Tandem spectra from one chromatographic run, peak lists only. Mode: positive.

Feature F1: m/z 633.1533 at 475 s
633.1453 100
631.4869 12
299.1914 11
184.8678 11
418.0537 8
347.2123 8
223.0461 8
264.2378 8
101.0326 8
515.2335 8
104.0409 7
291.1097 7
546.6025 7
597.2825 7
265.1255 7
302.3571 7
476.6839 7
216.9906 7
381.2905 7
159.0115 7
162.9956 6
219.0930 6
598.1675 6
225.0297 6
263.8533 6
359.1342 6
381.2261 6
476.0596 6
221.1060 6
237.1340 6
251.9784 6
630.2733 6
128.9232 6
189.0544 6
408.8473 6
615.4818 6

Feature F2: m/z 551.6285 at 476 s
551.6306 100
298.3353 31
433.7818 24
305.9572 20
309.1647 20
167.1216 19
377.1866 19
225.0187 18
293.1905 18
233.0277 18
164.8991 17
191.0175 17
221.1050 17
232.8676 17
296.1021 17
299.2582 16
409.1721 16
200.8488 15
115.0492 15
189.0265 15
481.2755 15
353.9279 14
533.8859 14
535.4210 14
488.8490 13
548.4788 13
453.8215 12
180.9132 12
349.1823 12
352.9117 12
425.2007 11
513.1465 11
396.8761 11
436.8737 11
378.2579 10
413.4046 10

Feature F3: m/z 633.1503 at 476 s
633.1506 100
374.0964 7
372.0968 6
617.5196 6
281.0425 5
207.0238 4
267.1148 4
175.0926 4
491.3683 4
585.7775 4
223.0514 3
357.0573 3
181.1361 3
288.0675 3
403.3040 3
631.3887 3
132.9500 3
132.9624 3
196.8508 3
361.0151 3
405.2171 3
430.8457 3
629.5471 3
133.0641 3
191.0093 3
370.1628 3
445.3578 3
194.0312 3
495.3282 3
505.4161 3
558.4249 3
575.3508 3
269.8535 3
447.3621 3
82.9141 3
416.8281 3

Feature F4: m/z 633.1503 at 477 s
633.1510 100
357.0675 2
572.4364 2
237.0970 2
273.9103 2
224.0476 1
178.0405 1
475.3882 1
251.1187 1
631.2927 1
207.0151 1
267.0155 1
472.9919 1
267.9845 1
373.1034 1
630.3068 1
147.0482 1
180.9937 1
371.0885 1
374.0763 1
516.2269 1
80.9160 1
149.0211 1
430.0784 1
466.9847 1
520.2655 1
619.1049 1
186.8894 1
223.0478 1
385.2151 1
578.9573 1
175.0083 1
327.0695 1
531.3827 1
297.2638 1
361.0047 1

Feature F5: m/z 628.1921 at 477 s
371.0930 100
355.0602 51
223.0478 30
372.0887 23
266.9846 23
299.0499 20
281.0422 18
225.0304 18
207.0175 17
224.0488 16
445.1079 15
446.1105 14
373.0830 14
359.0199 13
357.0598 13
398.9956 12
282.0423 11
284.9906 11
265.0033 9
356.0613 8
625.0363 8
297.0726 8
370.6696 8
209.0160 8
389.1127 8
431.1162 8
300.0544 7
155.0002 7
190.9821 7
569.4741 7
186.8740 6
216.8614 6
269.9774 6
430.0846 6
341.0081 6
569.2783 6

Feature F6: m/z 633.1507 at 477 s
633.1522 100
373.0914 3
372.0980 2
371.0878 2
374.0958 1
209.0149 1
356.0669 1
429.0843 1
223.0464 1
225.0406 1
281.0461 1
224.0476 1
361.0171 1
604.9601 1
357.0579 1
224.0266 1
447.1188 1
455.0132 1
448.1105 1
393.2147 1
282.0336 1
285.9871 1
317.1690 1
383.1927 1
620.3204 1
631.2652 1
533.3909 1
618.1304 1
430.0424 1
612.4550 1
204.9890 1
620.1553 1
283.0368 1
207.9906 1
261.0499 1
326.9699 1

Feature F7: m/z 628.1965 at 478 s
371.0935 100
355.0613 61
207.0154 40
223.0479 39
445.1136 34
266.9865 27
281.0436 25
299.0471 24
297.0672 21
225.0274 21
284.9938 21
372.0944 18
268.9722 16
357.0663 16
356.0537 15
224.0451 12
169.0173 9
446.1123 9
298.0617 8
359.0181 8
374.0958 8
284.7733 7
373.0869 7
231.0429 7
358.0596 7
282.0371 6
265.0178 6
190.9796 6
184.9553 6
167.0369 6
341.1091 6
216.9054 6
123.0549 6
225.0590 5
286.0141 5
326.9780 5

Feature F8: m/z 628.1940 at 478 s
371.0952 100
355.0599 60
223.0479 58
372.0985 44
445.1225 37
356.0609 33
299.0496 26
266.9836 26
373.0961 24
357.0603 23
446.1161 22
281.0427 20
341.0037 13
447.1178 12
300.0540 12
285.0002 11
297.0751 10
282.0422 9
278.9599 9
225.0261 9
192.9583 9
213.1380 8
625.0389 8
226.0326 8
265.1754 8
213.1054 7
584.7559 7
224.0487 7
207.0153 7
343.8286 7
177.0897 7
337.0907 7
153.0031 6
281.1325 6
420.1268 6
250.1680 6

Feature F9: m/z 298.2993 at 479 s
298.2981 100
109.0764 12
226.1974 12
280.2090 12
116.0449 12
184.8695 11
257.2347 11
156.0401 11
238.1363 11
251.1959 11
259.0157 11
89.0298 10
237.1974 10
256.8740 10
129.0733 9
123.0560 9
135.0544 9
177.1380 9
184.9651 9
162.8863 9
185.8679 9
296.2773 9
109.0348 8
281.0318 8
85.0349 8
236.1199 8
254.0965 8
263.1163 8
83.0545 7
193.1445 7
231.9797 7
240.2124 7
153.0705 7
238.9973 7
97.0643 5
126.8742 5

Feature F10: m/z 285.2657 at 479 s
285.2674 100
113.0315 12
137.0343 11
283.0998 11
129.0670 8
202.8456 8
167.1228 7
216.1839 7
140.9928 7
261.8746 7
216.9055 6
115.0498 6
97.0733 6
188.1504 6
84.0581 6
183.0803 6
231.0831 6
230.8607 5
268.9490 5
103.0478 5
123.0911 5
125.0316 5
240.8578 5
97.0340 5
184.8451 5
201.1685 5
207.1246 5
158.9381 5
89.0278 5
91.0254 5
159.0454 5
140.8794 5
126.9421 4
283.1371 4
114.0358 4
156.9303 4

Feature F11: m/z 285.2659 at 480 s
285.2674 100
90.9483 16
83.0537 13
244.0559 13
124.0194 12
243.8743 12
163.1217 12
249.0465 11
89.0291 11
81.0389 11
257.0540 11
111.0162 10
185.0204 9
171.0385 9
205.1759 9
130.9818 8
230.2017 8
111.0542 8
121.0702 8
244.1443 8
84.0573 8
183.0962 8
106.0434 8
153.0330 8
170.9520 8
197.0588 7
221.1636 7
171.0911 7
181.0582 7
103.0485 7
175.1265 7
241.2534 7
95.0555 6
266.1705 6
167.1213 6
167.9676 5

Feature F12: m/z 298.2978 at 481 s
298.2990 100
257.2291 8
281.1613 6
184.9601 5
221.1016 5
208.8645 5
256.2872 4
135.0969 4
143.0829 4
162.8869 4
209.0607 4
281.0860 4
228.9076 4
121.0362 4
239.2195 4
265.1207 4
296.1117 4
149.0772 3
184.8698 3
194.8914 3
242.2282 3
173.0571 2
197.1270 2
202.8754 2
281.1953 2
140.1323 2

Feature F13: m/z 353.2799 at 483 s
331.2896 100
351.1665 26
101.0141 25
129.0498 25
313.2816 25
80.9172 22
113.0509 22
332.2893 18
147.0592 18
280.1488 16
75.9951 15
177.0703 15
311.2664 15
216.9073 14
83.0545 14
74.9969 13
182.0643 13
333.0717 13
103.0257 12
351.2136 12
103.0085 11
153.0010 11
263.1163 11
120.9164 11
290.2431 11
98.9740 10
121.0383 10
154.1428 10
219.0778 10
181.0610 9
353.2827 9
153.0662 9
97.0731 9
99.0338 8
209.0622 8
272.9622 8

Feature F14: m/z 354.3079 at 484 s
331.2909 100
313.2793 23
332.2975 14
314.2861 14
76.9728 13
147.0603 10
97.0711 9
123.0892 8
99.0323 8
129.0493 8
109.0746 7
80.9128 7
352.1813 7
94.9892 7
131.0633 7
123.0157 6
213.0815 6
278.0173 5
195.0420 5
333.2941 5
295.2767 5
101.0339 5
121.0383 5
337.3305 5
93.0073 4
296.9822 4
335.1726 4
74.9926 4
85.0724 4
127.1293 4
293.1339 4
125.0597 4
154.0329 4
237.1238 4
244.0085 4
132.0664 4

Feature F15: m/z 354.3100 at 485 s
331.2929 100
354.3105 51
332.2986 28
313.2790 24
295.2679 17
113.0515 11
129.0462 9
314.2863 8
147.0622 8
74.9958 6
349.3023 6
149.0733 6
123.0228 6
141.0843 5
151.1299 5
76.9734 5
86.0735 5
121.0437 5
131.0646 5
127.0665 5
100.0335 5
296.2758 5
329.2786 5
101.0131 4
125.1112 4
125.0516 4
265.2128 4
297.1405 4
276.1241 4
85.0345 4
142.0621 4
85.0667 4
336.2572 4
179.1257 4
289.2419 4
144.0433 3

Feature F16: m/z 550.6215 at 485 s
550.6254 100
298.3360 6
126.0402 4
253.0842 4
493.7724 4
505.1525 4
324.1574 3
412.1926 3
297.3264 3
300.3409 3
291.1008 3
333.9479 3
439.2317 3
449.2108 3
548.0325 3
197.0667 3
255.1529 3
530.4332 3
327.1273 3
123.0904 3
181.0603 3
365.1198 3
202.8479 3
533.4498 3
282.8316 3
462.2033 3
517.1528 3
176.0145 3
255.1033 3
183.9837 3
397.3198 3
487.4103 3
492.2703 3
543.7864 3
99.0891 2
149.0730 2

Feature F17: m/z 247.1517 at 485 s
124.0612 100
125.0618 11
148.0625 10
83.0020 4
80.9184 4
194.1160 3
165.0952 3
206.1277 3
131.0620 3
148.0386 2
162.9713 2
211.7591 2
84.0143 2
107.0288 2
219.8850 1
126.0309 1
212.8621 1
186.8639 1

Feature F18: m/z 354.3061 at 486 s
331.2913 100
354.3092 41
313.2807 27
76.9729 22
332.2965 16
147.0617 13
99.0332 13
333.3001 12
295.2726 11
352.1737 8
314.2832 8
237.0926 7
97.0177 7
181.0672 7
135.0678 7
269.9888 7
177.1032 6
296.2798 6
311.1216 6
85.0710 5
125.1077 5
337.1156 5
352.2506 5
352.2966 5
113.0514 5
101.0131 5
311.0693 5
111.0355 5
129.0645 5
163.0486 5
167.1000 5
296.1027 5
117.0452 4
123.0160 4
187.0069 4
332.2365 4

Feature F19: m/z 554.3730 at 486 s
551.6326 100
554.3763 32
552.1786 13
215.0187 13
287.1128 12
498.2318 11
267.0663 11
139.0472 10
188.0896 10
342.9218 10
307.9630 10
552.6393 10
440.3865 10
237.0923 10
156.0848 9
337.1089 9
328.1689 9
395.2669 9
123.0906 9
356.0506 9
418.1579 9
497.2327 9
513.2551 9
491.2644 8
552.2828 8
214.0761 8
279.9677 8
471.7593 8
492.2618 8
177.1051 8
197.0642 8
299.3339 8
225.0449 8
269.1329 8
505.6854 8
550.6224 8

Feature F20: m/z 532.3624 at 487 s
532.3572 100
529.4241 24
353.2867 19
404.1937 16
447.1827 15
313.0719 14
415.8144 14
242.8317 14
368.1700 14
228.1130 13
297.1082 13
475.2582 13
517.0906 13
384.1269 12
379.2027 12
457.1858 12
130.9847 11
349.2053 11
132.9607 11
281.0887 11
191.0071 11
346.2624 11
393.0753 11
277.8936 10
377.1052 10
431.1611 10
483.3651 10
251.0940 10
290.9059 10
439.7909 10
478.2422 10
200.8390 10
417.7555 10
170.0823 9
208.0881 9
327.1224 9

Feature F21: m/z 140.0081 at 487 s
140.0078 100
80.9148 15
95.0570 6
82.9155 5

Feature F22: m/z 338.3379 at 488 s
321.3066 100
151.1274 83
242.8296 78
100.0462 77
83.0545 64
184.8645 61
184.1508 56
283.0846 50
303.3022 44
231.1152 43
93.0396 41
111.0884 40
254.2312 40
80.9189 39
274.8129 39
121.0772 37
165.0285 37
142.0963 36
163.1274 36
265.2351 36
320.3203 36
135.0929 35
268.2462 35
209.0599 34
310.1036 34
81.0372 33
128.0797 33
157.1172 33
336.2062 33
177.1420 32
277.1245 32
99.0152 31
114.0616 31
277.0970 31
137.0719 31
140.1273 29

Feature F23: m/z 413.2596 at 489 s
413.2570 100
218.9031 15
208.0973 13
304.2300 13
284.8002 13
411.3148 13
221.1035 12
283.1025 12
395.0876 11
411.1469 11
184.8725 11
267.1062 11
350.1368 10
375.1658 10
216.9077 10
357.1402 10
90.9484 9
165.0484 9
209.0927 9
244.8281 9
271.1372 9
239.0354 9
368.1646 9
255.9366 9
167.0882 8
282.7932 8
309.1217 8
135.0904 8
275.1412 8
235.8468 7
275.1097 7
80.9078 7
340.9154 7
351.2801 7
354.1896 6
162.9772 6

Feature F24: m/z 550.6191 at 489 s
550.6257 100
298.3339 12
80.9174 5
209.0587 4
299.3337 4
385.1396 3
476.3064 3
171.9833 3
288.8791 3
489.3333 3
418.7751 3
352.3047 3
493.2071 3
123.0169 2
97.0382 2
246.9574 2
297.1566 2
121.0773 2
278.8089 2
473.3867 2
107.9411 2
242.8422 2
295.0732 2
389.2972 2
548.3009 2
90.9469 2
137.0315 2
190.9735 2
393.2748 2
506.9694 2
217.1049 2
159.0402 2
336.8952 2
382.9070 2
460.6968 2
534.5909 2

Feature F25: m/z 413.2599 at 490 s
413.2599 100
301.1298 16
158.9439 7
294.9738 7
177.0727 7
411.2499 7
123.1019 6
193.0653 6
375.1364 6
253.0959 6
368.2215 6
266.8710 5
135.0944 5
137.0344 5
279.1778 5
80.9160 5
211.0757 5
371.1583 5
179.0856 5
230.0336 5
279.1004 4
372.1927 4
220.9336 4
271.0985 4
366.9958 4
378.2828 4
321.1528 4
123.0182 4
209.0551 4
263.9722 4
191.0123 3
217.9059 3
115.0081 3
299.1047 3
127.0442 3
309.1869 3

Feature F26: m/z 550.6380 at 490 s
298.3339 100
489.3447 36
449.8153 33
132.9623 25
510.9251 23
223.0508 23
296.3317 22
279.1707 22
219.0562 20
291.8996 20
343.1186 20
489.2878 20
308.8313 20
309.0213 20
418.8737 20
250.9970 19
309.1071 18
421.1927 18
494.2979 18
171.0996 18
205.0308 18
367.2050 18
443.8053 18
531.4735 17
215.0363 16
228.9887 16
256.8238 16
305.8829 16
351.0550 16
243.9239 16
383.0198 16
266.9033 15
495.2540 15
502.7547 15
502.9127 15
80.9155 15

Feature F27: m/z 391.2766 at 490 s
148.9992 100
167.0131 15
113.1059 9
114.1059 7
150.0050 7
152.9790 5
85.0687 5
325.0461 4
333.1995 4
373.1854 4
242.9714 4
177.0083 4
168.0115 3
203.1152 3
242.8386 3
123.0897 3
389.3662 3
121.0014 3
123.0517 3
223.0504 3
290.8769 3
344.7561 3
214.8664 3
349.2548 3
219.0214 3
335.2039 2
237.0935 2
193.1778 2
389.2864 2
335.1719 2
288.2126 2
138.0760 2

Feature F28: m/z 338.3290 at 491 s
338.3315 100
321.3054 11
97.0706 11
303.2934 8
111.0510 8
83.0556 7
97.0346 6
107.0578 6
123.0114 6
139.1028 5
181.0562 5
184.1514 5
139.0532 5
166.0722 5
225.2062 5
100.0450 4
198.2000 4
199.1726 4
254.2326 4
336.2657 4
81.0383 4
99.0566 4
123.0891 4
223.1860 4
258.8441 4
279.2707 4
336.1782 4
191.1581 3
197.0558 3
279.1736 3
151.0849 3
322.3091 3
135.0907 3
209.1689 3
240.2177 3
304.3077 3

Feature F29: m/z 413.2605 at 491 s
413.2578 100
188.9981 11
373.1546 8
202.8479 8
411.3288 8
221.1073 8
358.3307 7
374.9652 7
345.2001 7
309.1153 6
394.9567 6
371.1599 6
80.9157 6
386.8127 5
411.2255 5
296.1082 5
297.1182 4
375.1306 4
255.8320 4
350.3075 4
188.8985 4
355.0180 4
411.2635 3
393.8085 3

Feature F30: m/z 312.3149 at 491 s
312.3133 100
293.2700 13
85.0741 8
83.0602 8
116.0786 8
254.0450 8
177.1461 8
196.8462 7
268.2882 7
277.2061 7
151.0094 7
171.0986 7
88.0452 6
165.1460 6
182.0649 6
237.0966 6
100.0470 6
156.1187 6
272.1619 6
212.0502 6
292.0947 6
140.8822 5
181.0641 5
184.8969 5
242.8363 5
80.9173 5
112.0494 5
268.0811 5
153.0331 5
186.1692 5
124.0182 5
93.0385 4
272.8608 4
123.0102 3
310.2993 3

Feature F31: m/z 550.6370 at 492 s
298.3343 100
380.9703 29
299.3476 28
215.0103 26
82.9162 24
186.0434 24
315.2393 23
495.2140 22
293.1281 21
281.1271 20
156.9260 20
344.0264 20
249.0943 19
524.8678 19
120.9615 18
285.1227 18
149.1102 18
279.1146 18
423.7997 18
311.1128 17
283.0963 17
285.9362 17
387.3214 17
415.2587 17
123.0142 16
352.2115 16
461.2531 16
203.9984 15
285.0809 15
334.2455 15
221.0843 14
451.1735 14
488.2641 14
210.1336 14
274.9113 13
491.3710 13

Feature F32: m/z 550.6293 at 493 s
550.6252 100
298.3307 9
179.0937 5
279.0977 5
213.0352 4
175.0183 4
502.7925 3
487.4059 3
548.3817 3
220.1161 3
294.1371 3
239.0793 3
423.1826 3
109.0718 3
271.0587 3
296.3191 3
159.9824 3
298.1106 3
373.1755 3
365.1759 3
379.2281 3
243.1159 3
361.1451 3
434.6794 3
272.9622 2
281.0422 2
323.2032 2
386.1747 2
491.3021 2
139.0482 2
161.0746 2
191.0488 2
549.0588 2
258.1164 2
530.7668 2
245.1004 2

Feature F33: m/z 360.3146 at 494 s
360.3162 100
184.8777 8
208.1140 6
158.9785 6
312.7489 6
90.9488 5
277.1966 5
303.1754 5
123.0156 5
190.8878 5
323.2403 5
148.9998 4
193.1083 4
245.8435 4
208.9011 4
357.1786 4
321.1227 4
340.9596 4
80.9181 3
343.2422 3
344.0409 3
303.9829 3
167.0839 3
358.2858 3

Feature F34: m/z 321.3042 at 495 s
321.3044 100
163.1318 18
83.0552 17
97.0385 16
303.2898 15
259.8497 13
319.1516 12
97.0716 11
191.0861 11
79.0231 9
81.0365 9
207.0715 9
95.0565 8
111.0875 8
263.1406 8
188.0367 7
301.2772 7
109.0744 7
168.0896 7
223.1164 7
77.0078 7
245.1805 7
319.2126 7
184.8734 6
304.2945 6
319.2861 6
149.1097 5
204.0379 5
262.0891 5
201.0631 5
221.2077 4

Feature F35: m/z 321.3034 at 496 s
97.0720 100
319.2172 83
149.1115 64
123.0927 57
152.0509 49
182.8641 47
95.0541 44
135.0906 43
81.0356 39
221.1339 38
112.0572 38
263.1952 38
303.3023 37
121.0762 35
252.8691 33
80.9138 32
111.0213 32
191.1246 32
111.0879 31
163.0923 31
186.9996 31
304.2900 31
125.1100 30
172.1573 28
203.0833 28
227.1203 28
261.1250 27
123.0575 26
235.1093 26
101.0270 23
319.1617 21
151.1277 20
184.8681 16

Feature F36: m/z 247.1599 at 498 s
124.0610 100
125.0625 13
206.1239 4
148.0633 3
189.0981 3
190.1003 2
132.0088 2
149.0680 1
123.8469 1
103.0087 1
165.0942 1
235.8762 1
83.0292 1
80.9174 1
176.0125 1
148.0475 1
188.0059 1
138.9908 1
123.8709 1
124.0957 1
134.1098 1

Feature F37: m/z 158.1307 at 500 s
158.1315 100
102.0636 18
90.9467 17
79.0209 10
117.9072 6

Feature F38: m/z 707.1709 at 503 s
707.1716 100
705.3701 21
196.8493 18
253.0931 16
80.9167 15
705.5031 15
435.1988 14
221.1080 12
198.9784 12
443.4030 11
449.2327 11
650.9820 11
184.8732 10
532.2601 10
591.0415 10
113.0301 10
650.3870 10
209.0651 10
226.9339 10
282.9786 9
587.5204 9
704.4008 9
123.0547 9
212.0817 9
651.1833 9
190.1122 9
340.0515 9
375.0567 9
483.1800 9
504.0448 9
531.1946 9
609.8358 9
703.3819 9
309.1552 8
371.2096 8
455.2132 8

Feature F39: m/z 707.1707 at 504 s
707.1699 100
285.0000 8
139.0540 8
102.9855 7
703.5859 6
477.0895 5
325.1707 5
83.0302 4
306.3074 4
123.0552 4
452.8468 4
514.8948 4
562.3774 4
637.3613 4
704.4939 4
175.0101 4
285.9880 4
470.7489 4
605.5459 4
218.9054 4
278.9666 4
470.0176 4
674.8632 4
705.4541 4
164.9037 4
347.2531 4
584.3674 4
670.7590 4
123.0169 4
371.0915 4
491.4444 4
647.5052 4
207.0134 3
394.1364 3
430.3711 3
663.9740 3

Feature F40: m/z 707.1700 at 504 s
707.1707 100
253.0974 4
225.0272 4
371.0994 3
705.5147 3
228.0274 3
151.1271 3
448.1121 3
365.1533 3
351.1751 2
149.0231 2
314.9539 2
430.0871 2
137.0849 2
215.1094 2
198.8474 2
208.0900 2
153.0729 2
622.8459 2
704.3560 2
111.0280 2
323.1817 2
156.0863 2
183.0849 2
355.0533 2
705.5693 2
654.2875 2
224.0447 2
192.0721 2
223.0899 2
383.2494 2
511.3734 2
146.9790 2
360.0356 2
373.0864 2
317.1828 2

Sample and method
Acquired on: maXis
This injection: run type: standard
Dataset: 20200205 FecalKit LCMS Evaluation
Repository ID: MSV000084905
